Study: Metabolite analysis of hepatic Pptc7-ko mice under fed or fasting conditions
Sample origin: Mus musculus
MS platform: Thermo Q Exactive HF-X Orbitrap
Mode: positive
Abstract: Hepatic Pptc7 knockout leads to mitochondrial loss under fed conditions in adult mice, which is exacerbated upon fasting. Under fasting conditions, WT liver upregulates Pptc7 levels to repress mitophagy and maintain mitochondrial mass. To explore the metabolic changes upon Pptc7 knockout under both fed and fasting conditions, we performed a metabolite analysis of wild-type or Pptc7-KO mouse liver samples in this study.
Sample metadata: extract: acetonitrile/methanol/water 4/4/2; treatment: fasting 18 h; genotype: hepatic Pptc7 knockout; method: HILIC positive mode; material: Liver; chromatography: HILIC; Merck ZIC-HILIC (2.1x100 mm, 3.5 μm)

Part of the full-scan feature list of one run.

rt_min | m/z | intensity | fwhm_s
7.50 | 199.0387 | 4.6e5 | 25
7.50 | 240.1014 | 3.8e5 | 8
7.50 | 364.0157 | 3.4e5 | 9
7.50 | 242.0226 | 3.2e5 | 12
7.50 | 404.9927 | 2.8e5 | 6
7.50 | 282.9485 | 2.8e5 | 8
7.51 | 247.0035 | 1.3e6 | 10
7.51 | 363.9543 | 8.4e5 | 8
7.51 | 79.9902 | 7.5e5 | 34
7.51 | 263.0310 | 5.7e5 | 10
7.51 | 185.0210 | 5.5e5 | 38
7.51 | 297.9254 | 4.0e5 | 9
7.51 | 106.0459 | 2.8e5 | 34
7.52 | 262.9810 | 3.1e6 | 10
7.52 | 180.9780 | 7.5e5 | 13
7.52 | 200.0036 | 4.9e5 | 14
7.53 | 202.9689 | 7.6e5 | 20
7.53 | 278.9549 | 4.1e5 | 9
7.54 | 837.5449 | 2.2e6 | 8
7.54 | 437.1926 | 5.1e5 | 18
7.54 | 392.2768 | 4.9e5 | 7
7.54 | 750.5207 | 4.6e5 | 8
7.54 | 339.0169 | 4.4e5 | 10
7.54 | 859.5269 | 4.3e5 | 6
7.54 | 726.4617 | 2.7e5 | 11
7.54 | 360.9577 | 2.6e5 | 9
7.55 | 812.5423 | 3.0e6 | 8
7.55 | 268.9979 | 2.6e6 | 12
7.55 | 118.1227 | 2.1e6 | 6
7.55 | 685.4345 | 1.5e6 | 19
7.55 | 835.6643 | 4.5e5 | 8
7.55 | 170.1285 | 4.3e5 | 12
7.55 | 453.1665 | 3.9e5 | 11
7.55 | 415.2658 | 3.1e5 | 2
7.56 | 808.5122 | 2.2e6 | 8
7.56 | 814.6864 | 8.9e5 | 10
7.56 | 284.9718 | 6.2e5 | 19
7.56 | 811.6662 | 5.4e5 | 9
7.56 | 351.0005 | 4.6e5 | 10
7.56 | 830.4938 | 4.5e5 | 4
7.56 | 785.6490 | 3.9e5 | 7
7.56 | 234.1960 | 2.8e5 | 20
7.57 | 784.5144 | 9.1e5 | 7
7.57 | 120.9662 | 6.2e5 | 19
7.58 | 368.2788 | 1.4e6 | 9
7.59 | 788.5439 | 5.2e5 | 7
7.60 | 124.0869 | 7.8e5 | 15
7.62 | 307.0071 | 1.3e6 | 11
7.62 | 389.0099 | 6.6e5 | 12
7.62 | 284.0034 | 4.4e5 | 11
7.62 | 731.6040 | 4.3e5 | 7
7.62 | 701.5579 | 3.6e5 | 9
7.62 | 162.1486 | 3.1e5 | 4
7.63 | 344.2789 | 1.9e6 | 9
7.63 | 342.2632 | 6.4e5 | 10
7.63 | 398.2409 | 5.5e5 | 32
7.63 | 726.5588 | 5.2e5 | 10
7.63 | 325.9775 | 3.4e5 | 11
7.65 | 247.1661 | 8.5e5 | 29
7.65 | 285.0010 | 6.2e5 | 10
7.65 | 155.1177 | 5.4e5 | 4
7.65 | 433.0362 | 5.1e5 | 8
7.66 | 291.0297 | 5.1e5 | 12
7.66 | 294.0793 | 3.0e5 | 6
7.66 | 650.4380 | 2.9e5 | 3
7.67 | 164.9922 | 2.0e6 | 8
7.67 | 250.0532 | 1.2e6 | 9
7.67 | 351.0332 | 1.2e6 | 6
7.67 | 477.0625 | 3.2e5 | 6
7.67 | 123.9407 | 2.8e5 | 31
7.68 | 190.0447 | 3.2e6 | 8
7.68 | 266.0307 | 2.4e6 | 10
7.68 | 275.0472 | 2.2e6 | 6
7.68 | 526.2922 | 9.8e5 | 4
7.68 | 143.1177 | 7.9e5 | 7
7.68 | 196.1441 | 7.1e5 | 5
7.68 | 310.0566 | 6.6e5 | 6
7.68 | 357.0501 | 6.3e5 | 7
7.68 | 236.1753 | 5.9e5 | 13
7.68 | 115.1231 | 4.5e5 | 25
7.68 | 225.0043 | 4.2e5 | 9
7.68 | 395.0594 | 3.5e5 | 6
7.68 | 370.0038 | 3.2e5 | 7
7.68 | 137.1072 | 2.7e5 | 20
7.69 | 231.0212 | 2.7e6 | 10
7.69 | 502.2926 | 7.0e5 | 4
7.69 | 112.0871 | 6.2e5 | 15
7.69 | 335.0556 | 4.9e5 | 7
7.69 | 233.9957 | 4.3e5 | 9
7.69 | 246.9952 | 4.1e5 | 9
7.70 | 313.0240 | 1.0e6 | 11
7.70 | 472.3417 | 4.3e5 | 3
7.71 | 476.3711 | 4.4e5 | 4
7.71 | 100.0872 | 3.8e5 | 5
7.72 | 470.3233 | 7.8e5 | 3
7.72 | 179.0350 | 3.3e5 | 12
7.73 | 111.0918 | 1.7e6 | 11
7.73 | 474.3556 | 4.4e5 | 4
7.74 | 440.3724 | 4.6e5 | 3
7.74 | 87.0921 | 4.0e5 | 5
7.74 | 189.9695 | 3.2e5 | 6
7.74 | 271.9723 | 3.1e5 | 18
7.75 | 450.3567 | 2.1e6 | 3
7.75 | 107.9670 | 1.1e6 | 32
7.75 | 478.2922 | 9.6e5 | 3
7.75 | 389.2652 | 9.2e5 | 3
7.75 | 464.3126 | 7.0e5 | 3
7.75 | 530.3421 | 6.6e5 | 2
7.75 | 253.2381 | 3.3e5 | 11
7.75 | 141.1384 | 3.2e5 | 7
7.76 | 134.1174 | 3.4e6 | 11
7.76 | 266.0742 | 1.0e6 | 5
7.76 | 299.0084 | 8.2e5 | 10
7.76 | 374.9944 | 5.0e5 | 4
7.76 | 302.1451 | 4.8e5 | 5
7.77 | 188.0539 | 2.1e6 | 11
7.77 | 112.0507 | 1.5e6 | 6
7.77 | 244.0923 | 1.2e6 | 6
7.77 | 292.9914 | 6.3e5 | 11
7.77 | 168.1492 | 5.4e5 | 22
7.77 | 166.0720 | 3.1e6 | 8
7.77 | 412.3411 | 2.4e6 | 3
7.77 | 74.0969 | 1.6e6 | 4
7.77 | 124.0869 | 9.3e5 | 3
7.77 | 387.2496 | 7.1e5 | 3
7.77 | 224.1249 | 5.7e5 | 10
7.77 | 117.0547 | 5.3e5 | 4
7.77 | 318.2997 | 5.3e5 | 53
7.77 | 307.0245 | 3.8e5 | 8
7.77 | 300.2773 | 3.2e5 | 3
7.77 | 436.3395 | 2.9e5 | 2
7.78 | 217.0056 | 1.0e6 | 9
7.78 | 599.5477 | 3.5e5 | 3
7.78 | 84.0642 | 3.5e5 | 99
7.78 | 504.3260 | 2.6e5 | 3
7.79 | 420.3081 | 3.0e6 | 3
7.79 | 252.0150 | 1.2e6 | 8
7.79 | 438.2973 | 5.7e5 | 3
7.79 | 341.2680 | 4.5e5 | 3
7.79 | 130.1589 | 4.4e5 | 39
7.80 | 526.2919 | 3.4e6 | 3
7.80 | 811.6671 | 3.4e6 | 3
7.80 | 473.2639 | 3.0e6 | 29
7.80 | 835.6645 | 2.5e6 | 3
7.80 | 74.0969 | 1.9e6 | 4
7.80 | 316.2475 | 1.7e6 | 4
7.80 | 799.6675 | 1.0e6 | 3
7.80 | 247.0160 | 8.7e5 | 6
7.80 | 236.0375 | 8.6e5 | 9
7.80 | 301.2843 | 8.6e5 | 3
7.80 | 801.6821 | 8.0e5 | 3
7.80 | 833.6482 | 7.0e5 | 3
7.80 | 329.0186 | 6.7e5 | 6
7.80 | 548.2736 | 5.6e5 | 3
7.80 | 256.2993 | 3.6e5 | 51
7.80 | 821.6501 | 3.5e5 | 2
7.80 | 363.2497 | 3.4e5 | 2
7.80 | 736.5410 | 2.9e5 | 3
7.81 | 502.2917 | 2.2e6 | 4
7.81 | 384.3105 | 8.0e5 | 4
7.81 | 139.1228 | 5.6e5 | 39
7.81 | 81.0452 | 5.5e5 | 111
7.81 | 418.2916 | 4.5e5 | 3
7.81 | 211.0120 | 4.4e5 | 30
7.81 | 524.2737 | 3.8e5 | 3
7.81 | 470.3832 | 3.5e5 | 3
7.81 | 807.6325 | 3.3e5 | 4
7.82 | 568.3389 | 3.5e6 | 7
7.82 | 176.0291 | 3.3e6 | 7
7.82 | 787.6666 | 2.7e6 | 3
7.82 | 785.6513 | 2.1e6 | 3
7.82 | 392.2775 | 1.9e6 | 3
7.82 | 150.9765 | 1.9e6 | 7
7.82 | 274.2735 | 1.1e6 | 59
7.82 | 809.6491 | 8.3e5 | 3
7.82 | 590.3208 | 8.0e5 | 10
7.82 | 256.1034 | 7.0e5 | 6
7.82 | 314.2319 | 5.4e5 | 4
7.82 | 706.5916 | 5.1e5 | 3
7.82 | 102.0916 | 4.9e5 | 7
7.82 | 356.2787 | 4.1e5 | 6
7.82 | 708.5102 | 4.0e5 | 6
7.82 | 783.6329 | 3.2e5 | 3
7.82 | 757.6200 | 3.1e5 | 5
7.82 | 552.4011 | 2.7e5 | 8
7.83 | 323.0019 | 6.6e5 | 8
7.83 | 759.6322 | 6.3e5 | 4
7.83 | 468.3677 | 4.2e5 | 5
7.83 | 219.9801 | 2.6e5 | 7
7.84 | 164.0559 | 3.2e6 | 5
7.84 | 104.1072 | 3.1e6 | 19
7.85 | 480.3078 | 2.7e6 | 4
7.85 | 442.3518 | 2.3e6 | 6
7.85 | 566.3207 | 1.5e6 | 11
7.85 | 504.3053 | 7.9e5 | 5
7.85 | 390.2606 | 4.8e5 | 3
7.85 | 100.0872 | 4.7e5 | 11
7.85 | 191.0812 | 4.6e5 | 5
7.85 | 172.1693 | 4.0e5 | 6
7.85 | 630.3340 | 2.8e5 | 6
7.86 | 731.6048 | 1.5e6 | 3
7.86 | 444.3683 | 5.1e5 | 5
7.86 | 729.5888 | 3.7e5 | 5
7.87 | 478.2923 | 2.2e6 | 3
7.87 | 538.3859 | 5.7e5 | 8
7.87 | 753.5873 | 4.6e5 | 3
7.87 | 500.2744 | 4.3e5 | 4
7.87 | 199.1802 | 4.2e5 | 4
7.87 | 594.3754 | 3.8e5 | 3
7.87 | 717.5893 | 2.9e5 | 4
7.88 | 701.5582 | 1.6e6 | 3
7.88 | 440.3366 | 1.2e6 | 3
7.88 | 358.2945 | 1.1e6 | 3
7.88 | 562.3262 | 5.9e5 | 4
7.88 | 532.3368 | 4.4e5 | 6
7.88 | 628.3551 | 3.5e5 | 3
7.88 | 741.5289 | 3.1e5 | 3
7.88 | 391.7772 | 2.9e5 | 2
7.88 | 194.1649 | 2.8e5 | 14
7.89 | 476.2743 | 1.7e6 | 4
7.89 | 434.3116 | 1.1e6 | 7
7.89 | 689.5581 | 9.8e5 | 3
7.89 | 113.1075 | 3.7e5 | 23
7.89 | 498.2565 | 3.7e5 | 3
7.89 | 436.2819 | 3.3e5 | 2
7.89 | 313.2732 | 2.9e5 | 4
7.90 | 510.3549 | 1.4e6 | 5
7.90 | 366.2619 | 9.6e5 | 4
7.90 | 146.1173 | 7.3e5 | 5
7.90 | 558.2947 | 5.8e5 | 5
7.90 | 438.3203 | 4.7e5 | 4
7.90 | 452.2762 | 3.8e5 | 5
7.90 | 285.0177 | 2.8e5 | 5
7.90 | 675.5424 | 2.8e5 | 4
7.91 | 203.0148 | 1.4e6 | 5
7.91 | 416.3363 | 1.2e6 | 4
7.91 | 621.3032 | 3.9e5 | 4
7.91 | 160.1330 | 3.4e5 | 5
7.92 | 361.2730 | 1.3e6 | 3
7.92 | 116.0707 | 1.1e6 | 4
7.92 | 580.3599 | 4.8e5 | 5
7.92 | 554.3919 | 2.7e5 | 5
7.93 | 534.2949 | 2.1e6 | 5
7.93 | 603.2969 | 6.2e5 | 6
7.93 | 288.1598 | 4.1e5 | 5
7.94 | 185.1646 | 3.2e6 | 6
7.94 | 600.3253 | 1.4e6 | 5
7.94 | 594.3069 | 1.3e6 | 4
7.94 | 166.0510 | 1.0e6 | 35
7.94 | 516.3053 | 9.7e5 | 4
7.94 | 578.3293 | 6.6e5 | 5
7.94 | 616.2887 | 5.5e5 | 4
7.94 | 478.3276 | 3.4e5 | 8
7.94 | 188.1754 | 3.3e5 | 16
7.94 | 228.0215 | 3.1e5 | 8
7.94 | 241.2032 | 3.0e5 | 5
7.94 | 207.0782 | 3.0e5 | 16
7.94 | 481.3996 | 2.8e5 | 4
7.94 | 297.9905 | 2.6e5 | 10
7.95 | 268.9979 | 3.6e6 | 8
7.95 | 262.9811 | 2.6e6 | 8
7.95 | 590.3206 | 1.6e6 | 2
7.95 | 344.9839 | 1.4e6 | 7
7.95 | 247.0035 | 1.2e6 | 6
7.95 | 482.3235 | 1.0e6 | 4
7.95 | 304.0074 | 7.4e5 | 7
7.95 | 284.9718 | 6.9e5 | 8
7.95 | 351.0008 | 6.5e5 | 8
7.95 | 225.2069 | 5.3e5 | 26
7.95 | 281.9516 | 5.1e5 | 8
7.95 | 329.0064 | 4.5e5 | 6
7.95 | 681.4826 | 4.0e5 | 6
7.95 | 420.9696 | 3.9e5 | 4
7.95 | 241.0491 | 3.8e5 | 34
7.95 | 576.2800 | 3.3e5 | 8
7.95 | 339.0170 | 3.1e5 | 10
7.95 | 379.9933 | 3.1e5 | 8
7.95 | 433.0038 | 2.9e5 | 5
7.95 | 363.9541 | 2.7e5 | 6
7.96 | 566.3208 | 2.6e6 | 4
7.96 | 202.9689 | 8.1e5 | 9
7.96 | 468.3076 | 4.4e5 | 5
7.96 | 426.9868 | 3.8e5 | 6
7.97 | 150.0945 | 3.5e6 | 5
7.97 | 288.2891 | 6.1e5 | 53
7.97 | 168.1017 | 3.0e5 | 5
7.97 | 244.9536 | 2.7e5 | 6
7.98 | 388.3052 | 2.1e6 | 4
7.98 | 229.1907 | 1.5e6 | 6
7.98 | 99.0920 | 1.3e6 | 6
7.98 | 708.5108 | 9.2e5 | 4
7.98 | 90.0918 | 5.3e5 | 13
7.98 | 460.2683 | 4.5e5 | 5
7.98 | 340.2475 | 4.2e5 | 3
7.98 | 244.2631 | 3.7e5 | 53
7.98 | 328.2475 | 3.2e5 | 2
7.98 | 338.2304 | 3.2e5 | 3
7.99 | 386.2895 | 2.1e6 | 4
7.99 | 384.2738 | 1.5e6 | 4
7.99 | 124.0869 | 1.5e6 | 2
7.99 | 416.3364 | 1.3e6 | 3
7.99 | 414.3210 | 8.9e5 | 4
7.99 | 412.3049 | 5.1e5 | 8
7.99 | 263.1749 | 5.0e5 | 5
7.99 | 88.0874 | 4.4e5 | 4
7.99 | 97.0764 | 3.9e5 | 35
7.99 | 197.9602 | 3.2e5 | 5
7.99 | 238.9866 | 2.6e5 | 5
8.00 | 80.9483 | 2.0e6 | 11
8.00 | 121.9744 | 9.3e5 | 11
8.00 | 464.3366 | 9.0e5 | 3
8.00 | 482.3599 | 5.0e5 | 5
8.00 | 123.9715 | 3.4e5 | 11
8.00 | 69.0453 | 3.0e5 | 13
8.00 | 286.2007 | 2.8e5 | 4
8.01 | 470.3835 | 2.9e6 | 3
8.01 | 361.2731 | 9.7e5 | 3
8.01 | 82.9454 | 6.7e5 | 11
8.01 | 144.1017 | 6.2e5 | 11
8.01 | 96.9221 | 5.1e5 | 10
8.01 | 490.3521 | 4.4e5 | 3
8.01 | 214.9423 | 4.3e5 | 9
8.01 | 462.3207 | 3.7e5 | 3
8.01 | 216.9808 | 3.1e5 | 11
8.01 | 198.8618 | 3.1e5 | 9
8.01 | 480.3448 | 3.1e5 | 3
8.01 | 196.8648 | 3.1e5 | 8
8.01 | 256.8201 | 2.8e5 | 7
8.02 | 466.3524 | 4.5e5 | 5
8.03 | 124.0820 | 2.8e5 | 7
8.05 | 198.0102 | 1.6e6 | 7
8.05 | 468.3679 | 1.6e6 | 4
8.05 | 124.0869 | 1.5e6 | 5
8.05 | 302.2320 | 5.4e5 | 3
8.05 | 156.9837 | 5.3e5 | 8
8.05 | 138.1275 | 2.7e5 | 17
8.06 | 444.3685 | 3.3e6 | 4
8.06 | 713.0657 | 8.8e5 | 3
8.06 | 711.0686 | 7.7e5 | 3
8.06 | 149.1071 | 6.7e5 | 8
8.06 | 715.0626 | 6.1e5 | 3
8.06 | 200.0072 | 5.3e5 | 7
8.06 | 552.4017 | 5.0e5 | 3
8.06 | 312.2163 | 4.5e5 | 6
8.06 | 300.2163 | 4.3e5 | 4
8.06 | 709.0716 | 3.8e5 | 4
8.06 | 440.3722 | 3.8e5 | 2
8.06 | 717.0599 | 3.7e5 | 3
8.06 | 590.3209 | 3.5e5 | 3
8.07 | 147.0762 | 3.5e5 | 6
8.08 | 550.3858 | 3.9e5 | 3
8.08 | 209.9869 | 2.7e5 | 7
8.09 | 426.3570 | 3.3e6 | 11
8.09 | 220.1175 | 1.7e6 | 6
8.09 | 538.3858 | 1.4e6 | 3
8.09 | 132.1017 | 1.4e6 | 3
8.09 | 583.3230 | 9.8e5 | 3
8.09 | 415.2105 | 8.1e5 | 9
8.09 | 566.3208 | 6.6e5 | 4
8.09 | 212.1178 | 5.0e5 | 43
8.09 | 137.0456 | 4.4e5 | 8
8.10 | 424.3413 | 2.0e6 | 11
8.10 | 304.2993 | 1.5e6 | 95
8.10 | 376.2588 | 1.0e6 | 14
8.10 | 401.3448 | 8.4e5 | 11
8.10 | 430.3520 | 5.8e5 | 3
8.10 | 428.3365 | 3.9e5 | 3
8.10 | 606.3607 | 3.7e5 | 2
8.10 | 399.3294 | 3.5e5 | 12
8.10 | 302.3048 | 3.3e5 | 58
8.10 | 432.2373 | 3.2e5 | 8
8.10 | 224.1124 | 2.7e5 | 5
8.11 | 708.5101 | 1.7e6 | 2
8.11 | 574.3158 | 1.6e6 | 2
8.11 | 136.0616 | 1.4e6 | 21
8.11 | 438.3204 | 1.3e6 | 3
8.11 | 152.0704 | 1.2e6 | 5
8.11 | 358.2580 | 1.2e6 | 5
8.11 | 360.2737 | 1.0e6 | 7
8.11 | 598.3160 | 9.5e5 | 2
8.11 | 680.4790 | 8.6e5 | 58
8.11 | 114.0663 | 8.1e5 | 60
8.11 | 121.0840 | 7.8e5 | 3
8.11 | 230.2475 | 7.1e5 | 14
8.11 | 310.1999 | 5.6e5 | 3
8.11 | 118.0864 | 5.0e5 | 11
8.11 | 460.2683 | 5.0e5 | 3
8.11 | 398.2892 | 4.5e5 | 3
8.11 | 396.3102 | 4.1e5 | 11
8.11 | 305.1600 | 4.0e5 | 3
8.11 | 229.1542 | 3.6e5 | 3
8.12 | 473.2639 | 1.6e6 | 21
8.12 | 562.3261 | 7.5e5 | 3
8.12 | 211.0119 | 6.7e5 | 4
8.12 | 102.0916 | 4.4e5 | 16
8.12 | 600.2790 | 4.0e5 | 2
8.12 | 279.6467 | 3.7e5 | 3
8.13 | 558.2943 | 2.8e6 | 2
8.13 | 532.3362 | 1.7e6 | 2
8.13 | 527.3125 | 9.7e5 | 2
